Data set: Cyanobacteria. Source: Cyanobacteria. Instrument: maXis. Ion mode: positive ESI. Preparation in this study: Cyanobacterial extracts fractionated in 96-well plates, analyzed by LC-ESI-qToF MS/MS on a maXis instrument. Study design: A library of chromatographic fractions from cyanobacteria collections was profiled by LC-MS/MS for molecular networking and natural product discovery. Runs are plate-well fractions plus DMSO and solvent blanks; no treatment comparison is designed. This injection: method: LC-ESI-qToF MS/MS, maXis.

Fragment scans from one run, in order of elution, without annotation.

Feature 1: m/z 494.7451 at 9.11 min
[424.350 10000]|[226.949 9187]|[362.922 9069]|[455.137 8256]|[271.283 6862]|[158.964 5700]|[347.886 5232]|[493.226 5232]|[370.063 5118]|[424.298 5118]|[452.192 4884]|[492.308 4884]|[341.248 4768]|[242.282 4653]|[439.249 4653]|[489.258 4653]|[288.920 4419]|[423.344 4419]|[457.131 4419]|[352.111 4303]|[492.136 4071]

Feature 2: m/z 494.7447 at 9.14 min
[226.953 10000]|[492.545 9559]|[362.926 6729]|[158.961 6020]|[493.233 5576]|[220.934 5489]|[203.124 4867]|[455.124 4692]|[410.142 4602]|[437.245 4602]|[424.349 4249]|[424.827 4071]|[471.672 4071]|[294.940 3983]|[311.178 3805]|[174.114 3718]|[329.168 3540]|[270.304 3452]|[275.881 3452]|[263.090 3365]|[431.345 3365]|[455.198 3365]|[457.132 3365]|[492.220 3365]|[381.185 3274]|[406.788 3274]|[288.925 3186]|[242.247 3099]|[430.912 3099]|[472.273 3099]|[423.359 3010]|[395.156 2744]

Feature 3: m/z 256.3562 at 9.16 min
[251.861 10000]|[241.276 7500]|[238.262 7146]|[186.929 6967]|[197.920 6967]|[239.141 6967]|[91.051 6607]|[237.121 6607]|[116.107 6433]

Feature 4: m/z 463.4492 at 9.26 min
[240.269 10000]|[291.094 9038]|[307.971 8272]|[395.826 8272]|[452.273 8272]|[135.023 8077]|[394.209 7693]|[401.919 7693]|[419.203 7693]|[321.077 7498]|[241.078 7115]|[220.928 6923]|[257.971 6923]|[226.949 6732]

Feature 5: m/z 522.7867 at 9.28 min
[270.312 10000]|[385.230 8646]|[521.181 7406]|[473.308 6917]|[195.069 6669]|[240.136 6542]|[438.658 6300]|[455.317 6300]|[369.271 6049]|[485.291 6049]|[456.843 5680]|[479.318 5556]|[373.655 5432]|[228.189 5308]|[408.745 5308]|[515.620 5308]|[135.016 5063]|[195.127 5063]|[388.878 4940]|[520.291 4940]|[184.892 4692]|[385.194 4692]|[455.283 4692]|[507.435 4692]|[520.954 4692]|[518.259 4444]|[471.439 4323]|[494.519 4323]|[519.285 3827]|[520.580 3827]

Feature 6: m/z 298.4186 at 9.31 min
[256.263 10000]|[257.264 3223]|[258.273 1140]|[144.141 795]|[158.957 779]|[254.293 720]|[219.090 615]|[78.083 555]|[168.094 525]|[245.074 525]|[238.249 495]

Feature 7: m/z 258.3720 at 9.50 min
[256.263 10000]|[111.119 3101]|[214.927 2460]|[107.972 2354]|[256.295 2354]|[66.896 2300]|[253.012 2300]|[98.098 2192]|[191.049 1871]

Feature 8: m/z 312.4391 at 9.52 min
[239.237 10000]|[202.087 9667]|[310.240 9002]|[124.929 7834]|[201.067 6497]|[225.115 6497]|[271.287 6497]|[216.889 6334]

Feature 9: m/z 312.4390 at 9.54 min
[310.310 10000]|[260.720 7580]|[158.962 5895]|[107.966 5790]|[143.030 5261]|[167.148 4315]|[270.277 4105]|[282.893 4000]

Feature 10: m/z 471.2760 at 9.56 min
[172.115 10000]|[469.287 9545]|[468.543 5286]|[265.964 4773]|[116.051 4545]|[99.062 3809]|[173.122 3636]|[215.210 3295]|[268.031 3295]|[415.232 3125]|[200.951 3068]|[469.385 3068]|[469.548 3068]|[441.264 2955]|[174.117 2670]|[426.253 2670]|[158.960 2614]|[447.256 2614]|[128.951 2500]|[264.934 2500]|[467.522 2500]|[268.942 2443]|[147.994 2386]|[217.109 2386]|[360.892 2386]|[139.069 2330]|[288.039 2330]|[118.047 2216]|[226.953 2216]|[162.207 2159]|[177.163 2159]|[331.063 2159]|[128.141 2102]|[468.347 2102]|[469.334 2102]|[337.945 2045]

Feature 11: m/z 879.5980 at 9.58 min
[471.104 10000]|[473.100 5078]|[472.107 3896]|[172.116 1844]|[200.960 1730]|[265.957 1368]|[158.966 970]|[308.894 970]|[242.920 950]|[371.156 950]|[474.106 931]|[388.843 894]|[284.921 856]|[430.912 856]|[537.894 817]|[708.791 817]|[268.023 798]|[286.043 798]|[315.182 798]|[197.970 760]|[290.026 760]|[456.830 760]|[466.527 742]|[671.274 742]|[467.435 723]|[522.598 723]|[674.841 703]|[715.881 703]|[809.857 703]|[876.496 703]|[173.112 684]|[380.918 684]|[470.822 665]|[336.920 608]|[815.515 608]|[475.104 570]

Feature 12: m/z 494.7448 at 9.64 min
[226.954 10000]|[492.547 9222]|[294.946 5213]|[489.800 4296]|[243.289 3803]|[350.929 3590]|[491.524 3451]|[129.055 3380]|[463.776 3380]|[379.238 3310]|[107.966 3169]|[493.227 3169]|[448.212 3028]|[475.232 3028]|[354.891 2958]|[488.867 2958]|[215.052 2887]|[362.928 2887]|[220.947 2817]|[283.177 2817]|[309.160 2817]|[455.315 2817]|[463.283 2817]|[491.298 2817]|[493.179 2817]|[356.907 2745]|[493.122 2745]|[289.911 2676]|[333.784 2607]|[492.301 2535]|[424.164 2464]|[288.919 2112]

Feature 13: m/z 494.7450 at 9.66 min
[362.929 10000]|[226.949 8340]|[492.551 6520]|[430.914 5025]|[288.920 4308]|[158.961 3260]|[257.073 3205]|[463.771 2927]|[271.070 2706]|[424.920 2540]|[481.918 2540]|[395.157 2320]|[492.324 2320]|[492.811 2320]|[227.213 2264]|[431.159 2264]|[438.795 2264]|[492.282 2264]|[395.719 2099]|[243.286 2044]|[270.288 2044]|[409.152 2044]|[494.741 2044]|[290.918 1989]|[361.152 1933]|[294.938 1878]

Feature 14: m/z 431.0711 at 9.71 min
[226.951 10000]|[158.962 2583]|[429.315 2128]|[429.242 1564]|[362.938 1455]|[149.024 1146]|[311.292 1055]|[293.210 982]|[90.988 818]|[421.279 800]|[228.956 764]|[184.883 745]|[428.432 745]|[328.201 728]|[373.836 709]|[142.094 691]|[320.870 691]|[353.221 691]|[415.260 673]|[266.162 654]|[429.173 637]

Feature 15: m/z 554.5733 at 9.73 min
[551.355 10000]|[552.357 5347]|[543.382 3208]|[551.890 2838]|[543.877 2591]|[294.861 2303]|[349.000 2303]|[552.901 2303]|[254.280 2098]|[544.880 2016]|[552.636 1974]|[352.907 1892]|[294.940 1851]|[153.086 1810]|[447.310 1810]|[417.737 1769]|[184.108 1728]|[358.273 1728]|[460.170 1728]|[512.855 1728]|[285.143 1686]|[362.920 1686]|[420.879 1686]|[122.096 1645]|[486.968 1645]|[513.423 1645]|[284.911 1604]|[283.324 1522]|[309.891 1522]|[404.996 1522]|[418.954 1522]|[423.086 1522]|[483.846 1522]|[416.865 1481]|[427.267 1481]|[551.253 1481]

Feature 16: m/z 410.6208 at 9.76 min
[408.194 10000]|[242.287 8694]|[214.250 7537]|[277.119 7099]|[268.270 6955]|[353.287 6521]|[179.173 5797]|[337.209 5797]|[261.125 5508]|[365.914 5364]|[135.006 5215]|[326.081 5215]|[320.856 5070]

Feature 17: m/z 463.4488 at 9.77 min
[393.212 10000]|[327.941 9643]|[242.284 8751]|[226.946 8573]|[207.062 8394]|[272.162 8394]|[421.205 8037]|[252.876 7676]|[199.091 7498]|[155.144 7141]|[173.076 6784]|[399.290 6784]|[437.849 6784]|[270.307 6606]|[425.225 6606]|[451.254 6427]|[322.169 6249]|[414.773 6249]|[423.264 5892]

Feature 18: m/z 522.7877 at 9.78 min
[270.313 10000]|[519.599 3514]|[485.379 3271]|[519.849 3090]|[121.953 2969]|[184.894 2969]|[96.088 2909]|[472.337 2788]|[177.109 2726]|[324.279 2726]|[451.794 2726]|[237.163 2665]|[271.320 2665]|[408.885 2605]|[520.640 2605]|[428.514 2484]|[182.897 2424]|[435.146 2424]|[520.303 2424]|[471.780 2364]|[520.185 2364]|[286.111 2303]|[388.847 2303]|[445.224 2303]|[485.295 2303]|[503.305 2303]|[505.168 2303]|[520.362 2303]|[441.914 2242]|[298.356 2182]

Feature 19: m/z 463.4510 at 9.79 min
[142.134 10000]|[461.806 9492]|[385.138 8640]|[389.705 8304]|[394.216 8304]|[419.312 7795]|[453.276 7119]|[129.992 6779]|[178.965 6779]|[260.925 6779]|[330.237 6611]|[226.951 5931]|[325.976 5931]|[393.209 5594]|[461.283 4914]

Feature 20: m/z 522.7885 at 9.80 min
[270.316 10000]|[520.583 8648]|[135.052 3595]|[320.868 3483]|[184.887 3313]|[360.789 3313]|[488.434 2864]|[171.008 2807]|[490.314 2640]|[504.462 2640]|[519.544 2527]|[407.920 2415]|[441.294 2415]|[465.224 2415]|[177.105 2303]|[252.869 2247]|[362.226 2191]|[485.295 2191]|[514.437 2191]|[117.091 2135]|[253.179 2135]|[476.954 2135]|[271.204 2078]|[321.094 2078]|[456.339 2078]|[389.854 2022]|[405.256 2022]|[490.786 1966]

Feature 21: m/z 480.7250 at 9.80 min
[258.859 10000]|[129.055 6805]|[438.265 6527]|[351.163 5973]|[166.089 5832]|[158.959 5695]|[199.094 5695]|[478.502 5137]|[228.275 4863]|[479.169 4863]

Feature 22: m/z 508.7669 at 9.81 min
[499.864 10000]|[188.107 9833]|[199.125 9019]|[400.913 8852]|[161.111 7871]|[176.062 7871]|[256.279 7871]|[371.169 7871]|[457.313 7871]|[227.206 7703]|[506.537 7540]|[471.108 7213]|[354.804 7049]|[373.208 7049]|[467.798 7049]|[490.562 7049]|[280.307 6886]|[484.844 6722]|[474.801 6559]|[506.567 6559]|[306.894 6395]|[239.147 6228]|[492.559 6228]|[133.087 6065]|[159.152 6065]|[256.301 6065]|[327.923 5901]|[439.144 5738]|[483.574 5738]|[226.946 5411]|[449.794 5084]|[505.331 4426]

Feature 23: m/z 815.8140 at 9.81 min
[226.948 10000]|[245.107 6242]|[669.210 5743]|[634.910 5248]|[686.154 4357]|[158.966 4159]|[262.886 4062]|[336.929 4062]|[455.273 3664]|[270.978 3566]|[289.087 3466]|[295.910 3466]|[578.855 3466]|[585.528 3466]|[614.040 3466]

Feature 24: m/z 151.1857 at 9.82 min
[135.105 10000]|[134.094 4058]|[132.081 1828]|[110.008 1457]|[136.112 1457]|[149.109 1286]|[149.082 1257]|[120.076 1114]|[131.960 1085]

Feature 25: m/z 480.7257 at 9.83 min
[362.181 10000]|[447.284 8595]|[318.990 8422]|[441.296 8422]|[149.024 8243]|[464.409 8069]|[289.219 7717]|[189.081 7543]|[195.116 7543]|[232.131 7370]|[329.247 7370]|[330.244 7370]|[345.910 7370]|[479.177 7370]|[256.295 7191]|[382.343 7017]|[402.796 7017]|[418.237 7017]|[228.263 6665]|[265.101 6665]|[327.170 6665]|[478.513 6665]|[434.150 6491]|[281.031 6139]|[357.088 6139]|[473.726 6139]

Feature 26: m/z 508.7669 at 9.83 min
[232.125 10000]|[499.363 6043]|[188.106 5626]|[506.815 5626]|[308.914 5519]|[438.236 5310]|[382.188 5102]|[236.055 5000]|[284.162 5000]|[257.293 4687]|[374.008 4687]|[270.143 4583]|[217.947 4479]|[387.226 4479]|[464.516 4479]|[135.089 4374]|[423.155 4374]|[490.543 4374]|[125.053 4270]|[238.907 4270]|[270.310 4270]|[389.206 4270]|[439.315 4270]|[268.292 4166]|[437.232 4166]|[503.332 4062]|[316.801 3957]|[450.518 3957]|[332.185 3853]|[306.892 3645]|[381.328 3645]

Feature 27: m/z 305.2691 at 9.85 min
[303.104 10000]|[158.964 7622]|[261.922 6192]|[303.146 6073]|[163.113 5598]|[174.040 5479]|[172.105 5119]|[238.904 5000]|[285.199 5000]|[116.105 4881]|[215.951 4881]|[260.880 4524]|[293.969 4524]|[302.131 4405]|[143.892 4287]|[139.029 4168]|[301.126 3335]

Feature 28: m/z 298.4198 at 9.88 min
[186.091 10000]|[121.861 9444]|[133.080 9444]|[144.815 8337]|[274.312 7966]|[257.247 7596]|[256.135 6669]

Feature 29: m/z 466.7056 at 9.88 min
[242.278 10000]|[329.249 8572]|[464.302 8051]|[254.142 6754]|[172.117 6623]|[439.848 6232]|[214.258 5586]|[463.776 5456]|[435.730 5326]|[129.012 5065]|[157.085 5065]|[460.253 5065]|[429.275 4677]|[463.272 4156]

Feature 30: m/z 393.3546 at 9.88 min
[373.176 10000]|[391.198 10000]|[391.111 9378]|[303.876 8958]|[257.113 8546]|[390.407 8126]|[265.956 7706]|[325.063 7504]
